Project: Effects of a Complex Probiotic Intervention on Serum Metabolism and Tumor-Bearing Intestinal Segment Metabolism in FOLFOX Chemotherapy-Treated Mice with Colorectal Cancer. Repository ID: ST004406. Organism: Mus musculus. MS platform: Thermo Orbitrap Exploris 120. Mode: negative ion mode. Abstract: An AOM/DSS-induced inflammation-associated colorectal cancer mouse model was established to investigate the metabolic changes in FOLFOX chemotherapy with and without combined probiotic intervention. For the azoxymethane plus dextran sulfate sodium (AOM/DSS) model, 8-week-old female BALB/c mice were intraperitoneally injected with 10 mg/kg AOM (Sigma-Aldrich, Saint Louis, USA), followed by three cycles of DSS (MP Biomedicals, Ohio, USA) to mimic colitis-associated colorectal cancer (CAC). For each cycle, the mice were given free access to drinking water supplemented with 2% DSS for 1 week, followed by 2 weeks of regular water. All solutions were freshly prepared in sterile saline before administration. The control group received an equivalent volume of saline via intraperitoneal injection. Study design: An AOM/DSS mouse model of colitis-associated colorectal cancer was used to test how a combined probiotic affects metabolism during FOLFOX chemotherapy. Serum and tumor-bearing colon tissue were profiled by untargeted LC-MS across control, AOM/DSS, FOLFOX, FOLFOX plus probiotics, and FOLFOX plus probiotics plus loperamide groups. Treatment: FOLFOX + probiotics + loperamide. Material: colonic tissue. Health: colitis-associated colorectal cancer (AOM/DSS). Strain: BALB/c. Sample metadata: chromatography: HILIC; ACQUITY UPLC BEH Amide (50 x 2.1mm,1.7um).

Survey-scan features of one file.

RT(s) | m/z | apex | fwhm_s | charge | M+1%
150 | 289.103 | 5.9e5 | 3 | - | -
150 | 124.983 | 5.3e5 | 6 | - | -
150 | 377.155 | 4.5e5 | 3 | - | -
150 | 123.902 | 4.3e5 | 44 | - | -
150 | 251.073 | 3.8e5 | 6 | - | -
150 | 327.092 | 3.6e5 | 7 | - | -
150 | 226.082 | 3.6e5 | 9 | - | -
150 | 224.067 | 3.3e5 | 7 | - | -
150 | 243.097 | 3.1e5 | 7 | - | -
150 | 212.067 | 2.9e5 | 6 | - | -
150 | 234.998 | 2.7e5 | 5 | - | -
150 | 352.098 | 2.7e5 | 3 | - | -
150 | 284.061 | 2.7e5 | 7 | - | -
150 | 393.134 | 2.7e5 | 3 | - | -
150 | 256.093 | 2.5e5 | 7 | - | -
150 | 155.046 | 2.4e5 | 9 | - | -
150 | 227.067 | 2.3e5 | 9 | - | -
150 | 319.088 | 2.2e5 | 6 | - | -
150 | 185.056 | 2.0e5 | 17 | - | -
150 | 113.035 | 1.8e5 | 14 | - | -
150 | 240.046 | 1.8e5 | 15 | - | -
150 | 340.055 | 1.7e5 | 3 | - | -
150 | 429.061 | 1.7e5 | 5 | - | -
150 | 259.012 | 1.7e5 | 10 | - | -
150 | 261.054 | 1.6e5 | 7 | - | -
150 | 275.033 | 1.6e5 | 16 | - | -
150 | 216.087 | 1.6e5 | 3 | - | -
150 | 100.933 | 1.4e5 | 4 | - | -
150 | 368.050 | 1.4e5 | 5 | - | -
151 | 187.108 | 1.6e6 | 3 | - | -
151 | 272.061 | 1.4e6 | 9 | 1 | 32
151 | 293.175 | 1.2e6 | 9 | 1 | 16
151 | 299.137 | 9.6e5 | 3 | - | -
151 | 221.092 | 8.1e5 | 3 | - | -
151 | 228.063 | 7.7e5 | 5 | - | -
151 | 343.171 | 7.4e5 | 3 | - | -
151 | 237.972 | 7.1e5 | 5 | - | -
151 | 318.112 | 6.3e5 | 3 | - | -
151 | 288.059 | 5.9e5 | 3 | - | -
151 | 131.084 | 5.8e5 | 4 | - | -
151 | 301.059 | 5.7e5 | 3 | - | -
151 | 379.066 | 4.9e5 | 3 | - | -
151 | 359.148 | 4.6e5 | 3 | - | -
151 | 292.129 | 4.5e5 | 3 | - | -
151 | 356.158 | 4.2e5 | 3 | - | -
151 | 210.016 | 3.8e5 | 8 | - | -
151 | 304.033 | 3.7e5 | 3 | - | -
151 | 226.074 | 3.7e5 | 3 | - | -
151 | 167.020 | 3.6e5 | 11 | - | -
151 | 372.131 | 3.4e5 | 2 | - | -
151 | 381.107 | 3.3e5 | 3 | - | -
151 | 390.142 | 3.2e5 | 3 | - | -
151 | 443.114 | 3.0e5 | 5 | - | -
151 | 286.182 | 2.9e5 | 3 | - | -
151 | 345.021 | 2.8e5 | 3 | - | -
151 | 336.061 | 2.7e5 | 6 | - | -
151 | 289.078 | 2.6e5 | 6 | - | -
151 | 158.048 | 2.6e5 | 7 | - | -
151 | 328.979 | 2.5e5 | 3 | - | -
151 | 215.109 | 2.4e5 | 4 | - | -
151 | 377.121 | 2.3e5 | 3 | - | -
151 | 225.064 | 2.3e5 | 3 | - | -
151 | 125.900 | 2.3e5 | 53 | - | -
151 | 175.097 | 2.2e5 | 3 | - | -
151 | 305.055 | 2.2e5 | 7 | - | -
151 | 406.116 | 2.2e5 | 3 | - | -
151 | 302.072 | 2.2e5 | 5 | - | -
151 | 241.038 | 2.2e5 | 4 | - | -
151 | 374.084 | 2.2e5 | 4 | - | -
151 | 306.071 | 2.2e5 | 3 | - | -
151 | 416.095 | 2.0e5 | 3 | - | -
151 | 302.155 | 1.9e5 | 3 | - | -
151 | 534.166 | 1.9e5 | 5 | - | -
151 | 170.079 | 1.8e5 | 4 | - | -
151 | 344.953 | 1.8e5 | 3 | - | -
151 | 361.070 | 1.7e5 | 3 | - | -
151 | 245.043 | 1.5e5 | 4 | - | -
151 | 373.208 | 1.5e5 | 4 | - | -
151 | 236.104 | 1.5e5 | 14 | - | -
151 | 138.987 | 1.5e5 | 11 | - | -
151 | 425.174 | 1.4e5 | 3 | - | -
151 | 441.150 | 1.4e5 | 3 | - | -
152 | 272.098 | 1.2e6 | 6 | 1 | 20
152 | 207.077 | 5.3e5 | 3 | - | -
152 | 302.054 | 3.5e5 | 4 | - | -
152 | 190.050 | 3.1e5 | 3 | - | -
152 | 150.022 | 2.3e5 | 3 | - | -
152 | 321.049 | 2.3e5 | 7 | - | -
152 | 275.117 | 2.0e5 | 5 | - | -
152 | 296.091 | 1.9e5 | 3 | - | -
152 | 246.977 | 1.4e5 | 5 | - | -
152 | 318.027 | 1.1e6 | 3 | - | -
152 | 321.079 | 9.0e5 | 3 | - | -
152 | 244.099 | 5.6e5 | 3 | - | -
152 | 385.070 | 5.1e5 | 3 | - | -
152 | 256.076 | 4.9e5 | 3 | - | -
152 | 280.103 | 2.5e5 | 6 | - | -
152 | 444.172 | 2.2e5 | 3 | - | -
152 | 382.108 | 2.0e5 | 3 | - | -
152 | 275.072 | 1.6e5 | 5 | - | -
153 | 254.079 | 1.4e6 | 3 | - | -
153 | 300.105 | 1.4e6 | 3 | 1 | 10
153 | 392.118 | 1.3e6 | 4 | 1 | 17
153 | 256.058 | 1.2e6 | 5 | - | -
153 | 410.129 | 1.0e6 | 3 | 1 | 18
153 | 445.198 | 9.8e5 | 3 | - | -
153 | 319.054 | 7.9e5 | 3 | - | -
153 | 296.616 | 7.5e5 | 3 | - | -
153 | 316.079 | 5.2e5 | 3 | - | -
153 | 219.100 | 4.2e5 | 3 | - | -
153 | 146.082 | 3.9e5 | 3 | - | -
153 | 594.239 | 3.3e5 | 3 | - | -
153 | 364.122 | 3.2e5 | 3 | - | -
153 | 363.139 | 2.3e5 | 3 | - | -
153 | 370.077 | 2.2e5 | 5 | - | -
153 | 354.101 | 2.1e5 | 5 | - | -
153 | 276.062 | 1.9e5 | 3 | - | -
154 | 428.176 | 9.5e5 | 3 | - | -
154 | 285.093 | 5.9e5 | 3 | - | -
154 | 481.202 | 4.3e5 | 3 | - | -
154 | 409.144 | 3.1e5 | 4 | - | -
154 | 306.129 | 2.7e5 | 3 | - | -
154 | 346.161 | 2.4e5 | 4 | - | -
154 | 103.003 | 1.3e6 | 9 | - | -
154 | 144.030 | 1.3e6 | 17 | 1 | 6
154 | 126.019 | 8.1e5 | 17 | - | -
154 | 398.165 | 7.7e5 | 3 | - | -
154 | 278.113 | 7.5e5 | 3 | - | -
154 | 247.165 | 3.6e5 | 3 | - | -
154 | 410.146 | 2.7e5 | 3 | - | -
154 | 102.056 | 2.0e5 | 6 | - | -
154 | 356.097 | 1.9e5 | 3 | - | -
154 | 324.092 | 1.7e5 | 3 | - | -
154 | 307.263 | 1.6e5 | 58 | - | -
154 | 82.029 | 1.5e5 | 9 | - | -
154 | 308.109 | 1.4e5 | 5 | - | -
155 | 387.176 | 5.2e5 | 3 | - | -
155 | 374.144 | 3.3e5 | 6 | - | -
155 | 342.118 | 3.2e5 | 3 | - | -
155 | 427.171 | 3.2e5 | 3 | - | -
155 | 366.202 | 2.9e5 | 3 | - | -
155 | 235.075 | 1.6e5 | 3 | - | -
156 | 155.020 | 1.4e6 | 4 | - | -
156 | 327.191 | 1.0e6 | 3 | 1 | 19
156 | 280.235 | 7.3e5 | 71 | - | -
156 | 353.192 | 7.0e5 | 3 | - | -
156 | 75.008 | 6.3e5 | 18 | - | -
156 | 330.166 | 4.8e5 | 5 | - | -
156 | 296.226 | 3.5e5 | 3 | - | -
156 | 548.374 | 3.4e5 | 3 | - | -
156 | 281.087 | 2.3e5 | 3 | - | -
156 | 174.067 | 2.2e5 | 3 | - | -
156 | 264.144 | 2.1e5 | 3 | - | -
156 | 143.034 | 1.8e5 | 6 | - | -
156 | 299.098 | 1.5e5 | 5 | - | -
156 | 252.144 | 1.4e5 | 3 | - | -
156 | 188.082 | 1.4e6 | 4 | 1 | 10
156 | 398.264 | 1.2e6 | 3 | 1 | 22
156 | 119.034 | 1.1e6 | 6 | - | -
156 | 278.087 | 1.1e6 | 6 | 1 | 12
156 | 208.118 | 9.7e5 | 4 | 1 | 8
156 | 253.216 | 8.1e5 | 69 | - | -
156 | 304.103 | 8.0e5 | 3 | 1 | 11
156 | 244.082 | 7.9e5 | 5 | 1 | 12
156 | 308.134 | 7.6e5 | 3 | - | -
156 | 340.160 | 7.5e5 | 3 | - | -
156 | 225.108 | 6.3e5 | 5 | - | -
156 | 393.186 | 5.9e5 | 3 | - | -
156 | 262.092 | 5.9e5 | 5 | 1 | 11
156 | 321.129 | 5.8e5 | 3 | - | -
156 | 190.035 | 5.6e5 | 6 | - | -
156 | 322.113 | 4.0e5 | 4 | - | -
156 | 260.077 | 3.8e5 | 6 | - | -
156 | 335.217 | 3.7e5 | 3 | - | -
156 | 113.024 | 3.6e5 | 6 | - | -
156 | 177.040 | 3.5e5 | 5 | - | -
156 | 226.074 | 3.4e5 | 3 | - | -
156 | 268.121 | 3.1e5 | 3 | - | -
156 | 367.299 | 3.0e5 | 3 | - | -
156 | 250.056 | 2.5e5 | 6 | - | -
156 | 251.124 | 2.4e5 | 3 | - | -
156 | 278.123 | 2.1e5 | 3 | - | -
156 | 619.448 | 2.1e5 | 3 | - | -
156 | 292.150 | 2.0e5 | 3 | - | -
156 | 233.113 | 1.9e5 | 3 | - | -
156 | 279.192 | 1.9e5 | 3 | - | -
156 | 307.150 | 1.8e5 | 3 | - | -
156 | 304.150 | 1.6e5 | 3 | - | -
156 | 198.089 | 1.5e5 | 5 | - | -
157 | 209.066 | 1.2e6 | 5 | 1 | 7
157 | 283.163 | 9.0e5 | 3 | - | -
157 | 323.117 | 8.8e5 | 3 | 1 | 16
157 | 130.082 | 8.3e5 | 3 | - | -
157 | 416.225 | 4.2e5 | 3 | - | -
157 | 299.137 | 3.9e5 | 3 | - | -
157 | 337.043 | 3.7e5 | 4 | - | -
157 | 367.170 | 3.6e5 | 3 | - | -
157 | 227.139 | 3.5e5 | 5 | - | -
157 | 215.064 | 3.4e5 | 4 | - | -
157 | 131.084 | 3.2e5 | 4 | - | -
